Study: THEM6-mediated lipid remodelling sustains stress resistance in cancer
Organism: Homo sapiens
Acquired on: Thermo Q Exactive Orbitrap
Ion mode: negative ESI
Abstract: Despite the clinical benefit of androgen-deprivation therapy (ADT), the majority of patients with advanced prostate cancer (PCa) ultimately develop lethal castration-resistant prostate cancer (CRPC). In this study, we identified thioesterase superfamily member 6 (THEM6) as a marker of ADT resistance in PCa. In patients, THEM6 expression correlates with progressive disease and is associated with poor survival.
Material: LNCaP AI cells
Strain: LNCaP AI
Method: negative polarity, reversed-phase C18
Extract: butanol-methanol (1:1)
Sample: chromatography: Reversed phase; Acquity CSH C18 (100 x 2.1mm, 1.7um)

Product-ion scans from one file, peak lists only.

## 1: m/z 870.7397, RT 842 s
strong (>30%): 96.9696 460.8182 576.8080 478.8272 194.9459 176.9353 353.6672 289.0788 324.8311 527.9477 273.8509

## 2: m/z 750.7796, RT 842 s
strong (>30%): 456.8450 420.8248 96.9694 194.9466 438.8363
medium (5-30%): 216.9281 176.9354 402.8143 198.9183 88.0210

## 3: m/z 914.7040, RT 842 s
strong (>30%): 566.7350 620.7634 584.7490 96.9696 732.3315 194.9454 428.8748 90.0687 410.6956 120.1437 131.1734 78.9589 87.0630

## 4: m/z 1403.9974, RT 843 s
strong (>30%): 255.2328 673.4803 152.9962 1403.9868 281.2482 391.2253
medium (5-30%): 171.0307 316.3898 313.6656 117.8908 143.9613

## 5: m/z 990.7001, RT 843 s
strong (>30%): 598.7884 544.7578 305.7135 96.9697 908.7183 180.0268 448.9775 381.0164 104.0945 75.8846

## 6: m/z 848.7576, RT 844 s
strong (>30%): 456.8473 96.9693 194.9461 176.9361 669.4352 216.9294
medium (5-30%): 719.8330 760.2323 438.8300 504.7965 715.1763 106.1047

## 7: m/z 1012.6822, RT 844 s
strong (>30%): 718.7428 862.2657 167.0249 263.2626 298.3164 78.9587

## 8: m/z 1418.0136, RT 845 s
strong (>30%): 255.2327 1418.0253 152.9956 687.4955
medium (5-30%): 391.2255 281.2489 673.4811 269.2493 169.9379 475.8314 468.2397 381.1872 213.8345 153.9801 153.9483 148.9026 169.0758

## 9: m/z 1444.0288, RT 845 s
strong (>30%): 281.2470 1444.0171 152.9957
medium (5-30%): 255.2324 1187.9087 551.9664 1061.2551 589.6553 269.2497 955.4027 649.1448 687.5143 829.0825 733.3086

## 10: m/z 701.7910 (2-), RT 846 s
strong (>30%): 194.9464 176.9367 718.7438 96.9696
medium (5-30%): 602.7591 620.7700 216.9275 752.8041 225.1594 837.6158 1348.8655 314.9031 258.0691 124.2668 217.6305 135.8093 130.3793

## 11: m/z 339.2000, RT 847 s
strong (>30%): 339.1997
medium (5-30%): 96.9693
weak (<5%): 200.9217 198.9180 55.0038

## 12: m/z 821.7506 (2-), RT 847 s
strong (>30%): 194.9464 860.6881 176.9355 958.6679
medium (5-30%): 216.9273 154.2667 203.1111 156.5722 125.0043 134.1834 119.0810 130.2450

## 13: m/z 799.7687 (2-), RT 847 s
strong (>30%): 816.7208 718.7414 194.9462
medium (5-30%): 176.9356 696.7586 539.9832 602.7581 552.0742 731.3893 518.0442 241.6546 216.8856 131.3719 147.4515 152.0450

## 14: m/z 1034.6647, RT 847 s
strong (>30%): 775.6384 613.3428 316.1042 149.9400

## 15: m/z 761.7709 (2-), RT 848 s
strong (>30%): 194.9466 176.9357 838.7111
medium (5-30%): 740.7249 686.6938 722.7250 704.7108 657.4935 720.6972 549.5661 142.8546 228.2259 339.1480 139.0658 126.5117 169.6362 117.6726

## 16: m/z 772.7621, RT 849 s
strong (>30%): 442.8078 460.8170 478.8278 96.9696 424.7966 194.9465
medium (5-30%): 522.7723 176.9357 558.7946 216.9289 540.7834 224.7623 300.3439 550.3781 589.8738 420.8282 385.7746 198.9184

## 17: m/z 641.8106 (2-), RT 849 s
strong (>30%): 96.9695 194.9466 598.7881 176.9365 696.7679 580.7789 544.7542 562.7679
medium (5-30%): 576.8046 216.9290 478.8304 759.7915 672.9924 554.6653 614.4841 374.3589 120.9366 123.6459

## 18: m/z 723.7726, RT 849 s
strong (>30%): 96.9695 176.9362 194.9469
medium (5-30%): 198.9189 74.9842 216.9272 551.7006 187.7939 161.0678 76.0822

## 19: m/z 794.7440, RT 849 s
strong (>30%): 96.9695 526.7418 562.7614 580.7801 544.7556 216.9277
medium (5-30%): 442.8021 464.7855 198.9199 176.9365 78.9588 99.0200 313.9431

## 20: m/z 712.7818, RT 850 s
strong (>30%): 96.9695 176.9361 194.9466
medium (5-30%): 78.9588 221.9431 216.9293 701.7505 114.8438 197.8845 80.0451 121.1338 52.9962

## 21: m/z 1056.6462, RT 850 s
strong (>30%): 618.0803 358.3103 275.7810 248.2360 164.8757

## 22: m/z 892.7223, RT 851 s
strong (>30%): 544.7567 96.9695 598.7883 580.7755
medium (5-30%): 464.7898 176.9363 325.8618 216.9279 514.1331 587.3161 362.3115 194.9478 72.0992 93.0898 73.0689 86.0590

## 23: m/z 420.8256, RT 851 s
strong (>30%): 80.9649 91.3173 304.8806
medium (5-30%): 144.7201 106.2007 215.1783 78.5121 142.4622 221.5943 56.5436 78.2934 54.2902

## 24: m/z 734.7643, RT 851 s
strong (>30%): 96.9695
medium (5-30%): 176.9358 194.9476 78.9586 216.9290 198.9189 386.4643 145.9161

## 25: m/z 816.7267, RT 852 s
strong (>30%): 96.9697 566.7368 584.7477
medium (5-30%): 198.9183 548.7255 78.9584 759.8927

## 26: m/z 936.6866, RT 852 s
strong (>30%): 668.6847 686.6951 650.6757 194.9479 96.9694 704.7108 521.9321 880.6802
medium (5-30%): 566.4339 779.4146 420.2168 230.2619 418.2928 260.2060 433.3784 164.0216

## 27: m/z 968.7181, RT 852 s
strong (>30%): 576.8033 460.8176 194.9458
medium (5-30%): 96.9695 143.0132 127.1625 91.9278

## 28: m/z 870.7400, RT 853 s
strong (>30%): 194.9465 460.8161 96.9697 442.8046 478.8268 576.8091 176.9364
medium (5-30%): 167.8732 839.3904 761.9470 516.0918

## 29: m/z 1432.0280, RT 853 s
strong (>30%): 152.9960 281.2484 255.2328 1432.0282 283.2638 701.5112
medium (5-30%): 673.4825 391.2254 573.7460 559.4194 340.1594 1213.6753 419.2540 409.2393

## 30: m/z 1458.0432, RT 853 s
strong (>30%): 281.2487 1458.0398 283.2636 152.9963
medium (5-30%): 701.5166 699.4982 1277.1722 785.6400 720.3790 260.8108 265.0429 497.0491
